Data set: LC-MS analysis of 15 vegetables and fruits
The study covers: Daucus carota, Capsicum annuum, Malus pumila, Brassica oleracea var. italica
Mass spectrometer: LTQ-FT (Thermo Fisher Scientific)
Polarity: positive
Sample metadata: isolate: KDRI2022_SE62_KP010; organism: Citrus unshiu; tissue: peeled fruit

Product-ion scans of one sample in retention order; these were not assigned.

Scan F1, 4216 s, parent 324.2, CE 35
**dominant (above 50% of base peak)** 268.1
**minor (below 10%)** 212.1,306.2

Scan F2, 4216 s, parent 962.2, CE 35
**dominant (above 50% of base peak)** 641.4,665.0,863.6
**intermediate (10-50%)** 310.8,569.5,583.2,599.1,921.6,943.7,944.9
**minor (below 10%)** 833.0

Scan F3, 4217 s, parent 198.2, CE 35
**dominant (above 50% of base peak)** 83.0,97.0,106.9,180.0
**intermediate (10-50%)** 66.8,68.8,78.9,80.9,86.0,93.0,95.0,100.0,111.0,114.0,121.0,124.9,128.1,152.0

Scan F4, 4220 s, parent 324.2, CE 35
**dominant (above 50% of base peak)** 268.1
**minor (below 10%)** 212.1,306.3

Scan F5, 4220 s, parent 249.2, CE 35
**dominant (above 50% of base peak)** 172.9
**intermediate (10-50%)** 115.0,116.9,231.1
**minor (below 10%)** 95.0,100.8,159.1,161.1,175.0,189.1,191.1,193.0,203.0,205.2,207.1,208.1,213.0,221.2

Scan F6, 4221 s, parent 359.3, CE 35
**dominant (above 50% of base peak)** 341.3
**minor (below 10%)** 122.8,132.9,135.0,247.3,251.2,255.1,265.2,268.9,271.0,273.2,275.0,285.2,313.1,315.7,317.9,323.3,331.2

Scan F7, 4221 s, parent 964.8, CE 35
**dominant (above 50% of base peak)** 927.6,947.0
**intermediate (10-50%)** 486.5,511.1,816.3

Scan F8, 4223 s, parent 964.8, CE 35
**dominant (above 50% of base peak)** 659.3,736.7,824.1,938.0
**intermediate (10-50%)** 301.0,920.7,928.2,946.4,947.4

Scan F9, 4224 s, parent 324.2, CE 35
**dominant (above 50% of base peak)** 268.1
**minor (below 10%)** 212.1

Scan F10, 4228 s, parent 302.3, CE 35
**dominant (above 50% of base peak)** 284.3
**minor (below 10%)** 266.2

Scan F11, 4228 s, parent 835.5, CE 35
**dominant (above 50% of base peak)** 715.0,771.7,799.6,817.7
**intermediate (10-50%)** 334.3,365.1,521.3,611.6,615.0,621.4,708.9,731.0,746.5,777.7,780.5,781.2,817.0,835.5

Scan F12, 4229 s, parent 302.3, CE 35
**dominant (above 50% of base peak)** 285.2
**intermediate (10-50%)** 177.0,178.9
**minor (below 10%)** 153.0,267.3

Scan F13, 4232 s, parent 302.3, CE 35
**dominant (above 50% of base peak)** 284.3
**minor (below 10%)** 266.2

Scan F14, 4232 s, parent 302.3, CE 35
**dominant (above 50% of base peak)** 285.3
**intermediate (10-50%)** 177.0,179.0
**minor (below 10%)** 153.0,267.3,284.6

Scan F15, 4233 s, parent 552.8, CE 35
**dominant (above 50% of base peak)** 534.2,535.2
**intermediate (10-50%)** 299.2,337.3,351.2,353.6,367.5,380.1,464.7,479.4,483.2,494.4,495.2,507.2,517.1,520.5,536.1,544.2

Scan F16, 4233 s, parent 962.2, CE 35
**dominant (above 50% of base peak)** 423.5,671.8,814.5,823.4,831.1,872.5,896.3,926.2
**intermediate (10-50%)** 525.1,671.2,714.8,867.5,873.2,913.2,918.9,931.6

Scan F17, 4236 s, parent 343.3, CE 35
**dominant (above 50% of base peak)** 325.2
**minor (below 10%)** 307.2

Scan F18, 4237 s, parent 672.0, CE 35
**dominant (above 50% of base peak)** 635.7,650.2,653.2,654.3
**intermediate (10-50%)** 236.8,285.0,303.3,309.2,315.5,323.4,423.6,458.4,483.4,497.4,521.0,584.4,597.4,651.9

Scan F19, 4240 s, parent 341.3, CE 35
**dominant (above 50% of base peak)** 325.2
**minor (below 10%)** 307.3

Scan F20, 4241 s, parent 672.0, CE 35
**dominant (above 50% of base peak)** 653.6
**intermediate (10-50%)** 247.9,294.2,381.0,386.4,397.3,400.5,437.3,478.9,542.4,554.4,569.6,622.1,624.1,626.7,639.5,651.0,654.3

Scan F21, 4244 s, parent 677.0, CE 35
**dominant (above 50% of base peak)** 302.4,303.5,585.4,649.2
**intermediate (10-50%)** 341.1,513.3,545.4,559.3,581.0,603.2,630.2,631.3,639.4,648.3,657.6,658.5,663.2,667.9

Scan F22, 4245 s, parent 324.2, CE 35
**dominant (above 50% of base peak)** 268.1
**minor (below 10%)** 212.0,306.2

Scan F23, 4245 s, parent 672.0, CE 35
**dominant (above 50% of base peak)** 653.2
**intermediate (10-50%)** 323.0,353.3,406.7,415.3,488.4,504.5,513.5,548.1,561.1,611.2,625.2,627.8,654.4,655.5,662.9
**minor (below 10%)** 437.2,635.3

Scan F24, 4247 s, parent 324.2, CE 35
**dominant (above 50% of base peak)** 268.1
**minor (below 10%)** 212.1

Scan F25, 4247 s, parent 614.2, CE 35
**dominant (above 50% of base peak)** 595.5,596.3
**intermediate (10-50%)** 263.5,310.3,325.3,365.2,383.4,411.1,441.4,452.5,489.6,513.6,521.1,525.3,539.5,553.6,587.1,600.7

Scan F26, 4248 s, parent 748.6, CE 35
**dominant (above 50% of base peak)** 298.9,302.5,388.4,456.3,568.3,636.4,677.4,695.5,718.2,726.0,730.4,732.3
**intermediate (10-50%)** 329.2,437.4,466.9,529.3,644.6,681.0

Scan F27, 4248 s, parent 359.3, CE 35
**dominant (above 50% of base peak)** 341.2
**intermediate (10-50%)** 323.2
**minor (below 10%)** 197.0,208.9,225.2,233.0,244.8,251.4,265.3,268.7,270.2,271.0,278.8,285.2,331.2,339.2,342.1,344.5

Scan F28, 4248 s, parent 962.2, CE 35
**dominant (above 50% of base peak)** 525.8,927.5,960.7
**intermediate (10-50%)** 431.1,574.1,660.4,673.6,745.7,747.5,774.6,776.4,831.3,864.2,913.5
**minor (below 10%)** 507.4,665.3

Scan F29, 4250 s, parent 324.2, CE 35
**dominant (above 50% of base peak)** 268.1
**minor (below 10%)** 212.1,306.0

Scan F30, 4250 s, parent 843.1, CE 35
**dominant (above 50% of base peak)** 631.4,639.4,755.6,768.5,785.6,824.5
**intermediate (10-50%)** 302.5,338.3,365.5,518.5,523.5,617.4,640.4,710.3,777.8,781.8,825.1,826.9
